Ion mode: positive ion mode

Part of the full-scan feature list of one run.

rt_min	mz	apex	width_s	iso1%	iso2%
5.09	282.903	3.5e3	7	-	-
5.10	244.261	3.6e3	2	-	-
5.10	257.975	3.1e3	22	-	-
5.11	537.204	1.2e4	2	24	11
5.11	535.205	1.1e4	2	27	-
5.11	318.107	9.1e3	4	18	48
5.13	219.896	3.6e3	15	-	-
5.14	158.961	9.9e3	165	-	-
5.14	272.936	8.4e3	4	-	-
5.14	254.246	1.5e4	3	19	-
5.14	236.999	5.2e3	4	-	-
5.15	282.907	3.8e3	10	-	-
5.16	214.252	1.5e4	3	-	-
5.16	350.986	7.6e3	4	9	34
5.16	327.007	3.6e3	4	-	-
5.17	348.989	8.1e3	4	-	-
5.17	250.997	3.6e3	4	-	-
5.17	251.000	3.5e3	3	-	-
5.18	237.002	5.3e3	4	-	-
5.18	301.080	3.5e3	2	-	-
5.19	256.299	7.3e3	3	-	-
5.19	419.240	5.5e3	3	-	-
5.19	288.287	3.7e3	2	-	-
5.20	289.104	3.5e3	3	-	-
5.20	388.305	4.9e3	4	29	-
5.20	605.548	4.0e3	52	-	-
5.21	255.942	1.1e4	8	-	-
5.21	228.267	5.5e3	3	-	-
5.22	228.270	5.1e3	3	-	-
5.22	272.936	8.5e3	3	-	-
5.23	344.279	1.7e4	2	20	-
5.23	273.955	3.2e3	5	-	-
5.25	256.954	3.7e3	18	-	-
5.27	229.142	3.4e3	2	-	-
5.27	255.945	1.2e4	34	-	-
5.27	847.052	6.2e3	3	16	-
5.27	847.256	4.8e3	3	-	-
5.28	839.462	1.0e4	3	-	-
5.28	839.661	9.2e3	3	-	-
5.28	238.216	6.3e3	3	-	-
5.28	847.447	4.0e3	3	-	-
5.28	839.062	3.9e3	3	-	-
5.28	758.567	3.4e3	17	-	-
5.28	839.258	6.9e3	4	34	-
5.28	839.862	6.2e3	3	-	-
5.28	846.849	4.5e3	3	-	-
5.28	847.463	3.9e3	3	-	-
5.29	840.064	3.9e3	3	-	-
5.29	273.958	3.1e3	3	-	-
5.30	236.999	5.3e3	21	-	-
5.31	282.903	3.5e3	9	-	-
5.32	239.966	8.1e3	52	-	-
5.32	298.274	8.1e3	3	-	-
5.32	174.127	1.2e4	3	15	-
5.32	320.256	3.6e3	3	-	-
5.33	301.075	4.1e3	67	-	-
5.34	324.235	1.2e4	3	20	-
5.34	168.026	4.2e3	8	-	-
5.34	229.142	3.4e3	3	-	-
5.35	282.903	3.9e3	7	-	-
5.36	219.899	3.1e3	4	-	-
5.41	280.263	8.5e3	3	-	-
5.41	453.168	7.6e3	3	24	-
5.41	415.212	7.5e3	3	-	-
5.42	514.316	3.3e3	3	30	-
5.42	370.294	5.7e3	2	-	-
5.42	73.532	4.4e3	228	-	-
5.43	268.261	4.3e3	3	-	-
5.44	346.198	1.9e4	3	18	-
5.45	325.138	1.2e4	3	17	-
5.45	238.611	9.8e3	3	-	-
5.45	230.119	6.7e3	3	48	-
5.45	159.076	1.1e4	3	-	-
5.45	307.128	1.1e4	3	17	-
5.45	482.322	8.4e3	3	29	-
5.45	459.635	6.5e3	2	-	-
5.45	521.216	6.2e3	3	-	-
5.45	538.203	3.7e3	3	-	-
5.45	462.252	3.3e3	3	-	-
5.45	475.444	3.1e3	2	-	-
5.47	288.200	1.7e4	3	18	-
5.48	395.324	3.4e3	2	-	-
5.49	370.294	1.5e4	2	21	-
5.49	337.234	5.7e3	5	-	-
5.50	293.209	6.2e3	3	18	-
5.50	253.633	3.9e3	3	-	-
5.50	468.309	1.4e4	3	21	-
5.51	457.232	4.1e3	3	35	-
5.51	88.953	1.8e4	2	-	-
5.51	280.096	6.7e3	2	-	-
5.51	273.955	5.1e3	2	-	-
5.51	100.111	4.4e3	1	-	-
5.51	212.076	3.8e3	2	-	-
5.52	272.936	8.2e3	5	-	-
5.52	539.208	1.3e4	3	24	-
5.53	300.288	7.3e3	3	19	-
5.53	258.278	4.4e3	3	-	-
5.54	531.266	7.9e3	3	31	-
5.55	272.200	9.1e3	3	-	-
5.55	459.377	7.5e3	3	26	-
5.55	229.139	3.7e3	11	-	-
5.55	125.087	3.3e3	4	-	-
5.57	282.903	3.7e3	6	-	-
5.59	455.385	8.8e3	3	26	-
5.59	231.907	5.9e3	9	-	-
5.59	282.907	3.7e3	6	-	-
5.60	215.092	5.5e3	177	-	-
5.60	225.911	3.5e3	45	-	-
5.60	426.260	7.1e3	3	-	-
5.61	627.533	3.6e3	62	45	-
5.62	382.316	1.4e4	3	20	-
5.62	175.132	7.0e3	3	14	-
5.62	295.609	4.7e3	3	39	-
5.63	490.290	1.3e4	3	22	11
5.63	552.257	8.2e3	3	-	-
5.63	254.131	7.6e3	3	-	-
5.63	262.637	5.7e3	3	-	-
5.63	468.527	3.4e3	2	-	-
5.64	396.309	4.2e3	3	-	-
5.65	263.201	4.3e3	2	-	-
5.65	229.142	4.0e3	4	-	-
5.66	311.257	7.4e3	3	18	-
5.66	237.002	4.4e3	6	-	-
5.66	452.277	1.0e4	3	23	-
5.66	350.253	5.0e3	5	29	-
5.67	500.277	3.3e3	2	34	-
5.68	282.903	3.6e3	8	-	-
5.68	225.914	3.5e3	3	-	-
5.68	165.988	3.1e3	52	-	-
5.69	266.638	1.3e4	3	32	-
5.69	516.305	4.7e3	3	29	-
5.69	542.323	4.0e3	3	41	-
5.69	229.139	3.6e3	10	-	-
5.71	241.175	3.8e3	3	-	-
5.71	476.275	6.8e3	3	28	-
5.71	256.954	3.2e3	46	-	-
5.72	322.270	1.9e4	2	19	-
5.72	266.284	1.8e4	2	18	-
5.72	252.269	8.3e3	3	18	-
5.72	272.933	7.9e3	9	-	-
5.72	264.268	6.5e3	2	-	-
5.73	231.907	5.6e3	13	-	-
5.74	278.638	9.9e3	3	-	-
5.74	149.059	5.7e3	3	-	-
5.74	236.999	4.3e3	11	-	-
5.74	441.211	3.2e3	3	-	-
5.75	255.942	1.1e4	5	-	-
5.75	225.911	3.7e3	16	-	-
5.76	416.337	1.8e4	3	24	5
5.76	370.354	3.3e3	11	-	-
5.76	61.008	7.2e3	228	-	-
5.76	358.167	3.8e3	3	-	-
5.76	363.146	3.1e3	3	-	-
5.78	447.183	1.4e4	2	19	-
5.78	245.615	1.4e4	3	26	-
5.78	474.254	1.2e4	3	-	-
5.78	490.224	1.1e4	3	23	-
5.78	311.257	8.3e3	3	21	-
5.79	242.282	8.7e3	3	-	-
5.79	434.266	8.3e3	3	23	-
5.80	494.554	1.8e4	2	-	-
5.80	578.276	1.6e4	3	30	7
5.80	308.617	9.4e3	3	31	-
5.80	595.262	5.6e3	3	29	-
5.80	267.648	4.1e3	3	-	-
5.81	258.650	6.7e3	3	40	-
5.81	300.627	4.2e3	4	-	-
5.81	476.310	3.4e3	4	-	-
5.82	258.278	8.9e3	3	-	-
5.82	304.300	1.1e4	3	22	-
5.83	482.322	7.3e3	3	27	-
5.83	255.193	1.3e4	3	-	-
5.84	272.933	7.0e3	5	-	-
5.84	277.236	4.6e3	3	-	-
5.84	322.295	3.2e3	2	-	-
5.85	256.299	4.8e3	3	-	-
5.85	255.942	9.3e3	2	-	-
5.85	237.002	3.9e3	2	-	-
5.86	343.245	2.0e4	3	19	-
5.86	511.157	1.5e4	3	25	6
5.86	321.263	1.3e4	3	-	-
5.86	527.131	9.1e3	3	28	12
5.86	126.994	4.0e3	2	-	-
5.86	165.988	3.5e3	12	-	-
5.87	284.295	7.7e3	3	17	-
5.87	422.324	6.0e3	3	26	-
5.87	370.352	3.6e3	7	-	-
5.87	282.907	3.5e3	7	-	-
5.88	516.305	2.1e4	3	-	-
5.88	337.272	1.3e4	3	23	-
5.88	415.353	1.1e4	3	25	-
5.88	494.554	8.7e3	2	-	-
5.88	275.644	7.6e3	3	24	-
5.88	258.623	4.3e3	2	-	-
5.88	473.197	4.3e3	3	-	-
5.88	526.294	3.8e3	3	-	-
5.88	659.248	3.7e3	3	29	-
5.88	500.270	3.6e3	3	-	-
5.90	272.933	7.0e3	25	-	-
5.90	361.273	1.1e4	5	27	-
5.90	497.197	3.5e3	3	-	-
5.90	627.533	3.4e3	23	-	-
5.91	568.339	4.0e3	3	30	-
5.91	542.322	1.4e4	3	-	-
5.91	604.289	6.8e3	3	35	-
5.91	321.623	4.8e3	3	-	-
5.91	271.656	4.1e3	3	51	-
5.91	543.319	3.7e3	3	-	-
5.91	125.083	3.7e3	3	-	-
5.91	240.099	3.6e3	3	-	-
5.91	370.357	3.5e3	2	-	-
5.91	319.194	3.5e3	3	-	-
5.92	291.646	1.1e4	3	34	-
5.92	566.321	3.8e3	3	-	-
5.93	442.350	7.3e3	3	25	-
5.94	442.355	5.7e3	4	32	-
5.94	231.907	5.0e3	23	-	-
5.94	786.596	4.2e3	26	-	-
5.95	112.978	1.2e4	270	-	-
5.96	239.966	7.0e3	4	-	-
5.96	282.903	3.7e3	7	-	-
5.96	126.990	4.4e3	5	-	-
5.96	370.351	3.5e3	2	-	-
5.97	526.291	1.7e4	3	25	-
5.98	302.213	6.4e3	3	-	-
5.99	303.649	8.9e3	3	27	-
5.99	524.274	6.8e3	3	28	-
5.99	590.314	4.1e3	3	-	-
6.00	500.273	1.7e4	3	24	-
6.00	258.623	1.7e4	3	6	-
6.00	516.239	1.4e4	3	24	-
6.00	337.271	1.3e4	3	23	-
6.00	479.187	8.9e3	3	-	-
6.00	497.198	7.8e3	3	25	-
6.00	455.186	6.4e3	4	-	-
6.00	540.242	5.4e3	3	-	-
6.00	478.518	5.3e3	2	-	-
6.01	457.399	9.2e3	3	-	-
6.01	460.280	8.7e3	3	24	-
6.01	370.354	3.8e3	30	-	-
6.01	508.339	3.4e3	2	-	-
6.01	188.919	1.2e4	1	-	-
6.01	318.879	1.1e4	2	-	-
6.01	316.057	9.1e3	1	-	-
6.01	100.112	4.2e3	1	-	-
6.01	77.037	3.3e3	1	-	-
6.02	659.249	7.7e3	5	-	-
6.02	272.659	4.1e3	3	-	-
6.02	319.194	4.0e3	3	-	-
6.02	518.288	3.6e3	2	53	-
6.02	530.287	3.4e3	3	-	-
6.02	271.660	1.7e4	3	41	-
6.02	321.624	1.7e4	3	11	-
6.02	459.355	1.3e4	3	-	-
6.02	603.293	1.2e4	5	-	-
6.02	621.285	1.2e4	3	27	-
6.02	520.752	1.2e4	2	-	-
6.02	539.313	8.9e3	2	65	-
6.02	558.291	8.3e3	3	-	-
6.02	628.292	7.8e3	3	-	-
6.02	643.281	7.1e3	5	35	-
6.02	313.635	6.7e3	3	44	-
6.02	483.250	6.4e3	3	-	-
6.02	627.294	5.7e3	2	-	-
6.02	551.311	5.2e3	2	57	-
6.02	588.311	4.5e3	3	38	-
6.02	333.625	4.3e3	4	40	-
6.02	544.580	3.7e3	2	-	-
6.02	281.645	3.1e3	3	-	-
6.03	327.076	4.9e3	3	22	-
6.03	281.642	3.0e3	3	33	-
6.03	272.156	6.9e3	3	-	-
6.03	199.189	4.9e3	2	-	-
6.03	330.623	4.3e3	4	-	-
6.05	472.342	3.3e3	3	-	-
6.06	236.999	4.1e3	16	-	-
6.06	229.139	3.6e3	10	-	-
6.07	255.942	9.3e3	2	-	-
6.08	330.335	9.5e3	3	22	-
6.09	386.325	7.6e3	3	23	-
6.09	337.104	4.7e3	16	-	-
6.10	125.087	4.3e3	5	-	-
6.10	255.945	9.6e3	7	-	-
6.11	466.292	7.6e3	3	19	-
6.11	272.936	6.0e3	2	-	-
6.11	165.987	4.1e3	9	-	-
6.11	282.903	3.6e3	14	-	-
6.12	786.596	4.6e3	10	-	-
6.12	235.169	8.1e3	3	-	-
6.13	273.646	5.8e3	3	-	-
6.13	217.101	3.6e3	3	-	-
6.14	369.350	1.3e4	81	-	-
6.14	363.288	1.3e4	4	24	-
6.14	504.309	1.3e4	3	27	-
6.14	528.308	5.1e3	3	29	-
6.15	454.290	1.6e4	3	-	-
6.15	313.273	1.4e4	3	20	-
6.15	286.310	9.8e3	3	20	-
6.15	268.298	5.4e3	2	-	-
6.15	455.300	3.9e3	3	-	-
6.15	570.353	8.0e3	3	30	-
6.15	246.623	4.3e3	3	-	-
6.15	661.262	3.7e3	5	35	-
6.16	279.233	1.1e4	4	-	-
6.16	292.655	8.4e3	3	29	-
6.16	268.301	5.0e3	3	-	-
6.16	568.336	3.9e3	3	30	-
6.16	304.654	3.1e3	3	51	-
6.17	276.654	4.9e3	4	-	-
6.17	462.301	4.2e3	3	-	-
6.17	268.660	4.0e3	3	-	-
6.17	580.292	1.5e4	3	28	8
6.17	496.567	1.2e4	2	-	-
6.17	597.278	5.1e3	3	33	-
6.17	301.633	3.3e3	3	43	-
6.18	309.623	8.3e3	3	32	-
6.18	276.650	5.7e3	2	-	-
6.18	515.273	4.0e3	3	26	-
6.18	336.220	3.4e3	3	-	-
6.19	184.002	9.4e3	6	-	-
6.19	786.606	4.3e3	2	48	-
6.20	502.287	4.0e3	6	-	-
6.20	239.966	6.9e3	10	-	-
6.21	259.631	4.7e3	5	-	-
6.22	332.332	3.4e3	3	25	-
6.23	126.989	4.4e3	18	-	-
6.23	160.985	4.1e3	10	-	-
6.23	125.087	4.4e3	3	-	-
6.24	303.231	4.4e3	3	-	-
6.24	479.326	3.9e3	3	-	-
6.24	217.104	3.9e3	8	-	-
6.24	526.289	5.0e3	3	-	-
6.24	229.139	3.7e3	14	-	-
6.25	271.629	5.3e3	3	-	-
6.25	499.216	5.0e3	3	29	-
6.25	542.253	3.8e3	3	30	-
6.25	796.537	1.2e4	3	41	12
6.26	642.360	4.1e3	5	-	-
6.26	334.631	4.0e3	3	44	-
6.26	630.306	6.6e3	3	33	-
6.27	757.468	1.1e4	3	-	-
6.27	270.208	8.5e3	2	-	-
6.27	284.668	4.2e3	3	-	-
6.27	703.573	3.9e3	25	-	-
6.27	546.595	3.2e3	2	-	-
6.27	568.337	2.0e4	3	28	-
6.27	316.230	1.2e4	3	20	-
6.28	336.310	1.6e4	3	-	-
6.28	255.631	8.7e3	2	-	-
6.28	151.096	6.1e3	3	-	-
6.28	329.209	5.0e3	3	-	-
6.28	282.281	4.0e3	3	-	-
6.28	555.235	3.9e3	2	-	-
6.28	375.203	3.7e3	3	-	-
6.28	449.195	2.1e4	3	20	-
6.28	380.336	7.7e3	3	16	-
6.28	490.223	6.6e3	3	27	-
6.28	538.241	6.1e3	3	-	-
6.28	473.265	4.8e3	3	51	-
6.28	691.457	4.3e3	3	-	-
6.28	433.232	3.5e3	3	-	-
6.28	288.600	3.2e3	3	-	-
6.29	380.331	6.1e3	3	-	-
6.29	472.211	3.7e3	3	-	-
6.29	167.547	3.2e3	6	-	-
6.29	513.261	6.3e3	2	39	-
6.30	486.300	4.6e3	3	52	-
6.30	685.391	4.6e3	4	39	-
6.30	664.725	4.3e3	3	-	-
6.30	343.194	3.6e3	4	-	-
6.30	540.317	3.2e3	4	-	-
6.30	486.796	3.0e3	2	49	-
6.31	605.306	1.0e4	5	-	-
6.31	647.436	8.6e3	4	-	-
6.31	374.189	6.6e3	3	-	-
6.31	619.261	5.2e3	3	-	-
6.31	987.567	4.6e3	2	50	-
6.31	664.244	3.8e3	3	-	-
6.31	148.531	3.4e3	4	-	-
6.31	280.170	1.6e4	3	-	-
6.31	762.979	1.5e4	2	75	-
6.31	301.634	1.5e4	4	40	-
6.31	564.313	1.5e4	3	33	24
6.31	269.647	9.1e3	3	-	-
6.31	557.797	8.1e3	3	42	-
6.31	602.276	7.0e3	3	-	-
6.31	618.245	5.6e3	3	-	-
6.31	565.782	4.9e3	3	-	-
6.31	297.149	4.6e3	3	-	-
6.31	482.737	4.1e3	2	45	-
6.31	351.200	3.6e3	3	69	-
6.31	578.804	3.4e3	2	50	-
6.32	526.300	1.8e4	3	57	-
6.32	991.665	1.7e4	1	43	14
6.32	524.297	1.4e4	2	35	-
6.32	356.527	1.2e4	2	56	-
6.32	518.732	1.2e4	2	-	-
6.32	603.410	1.1e4	3	-	-
6.32	289.177	9.8e3	4	44	-
6.32	177.957	9.1e3	5	-	-
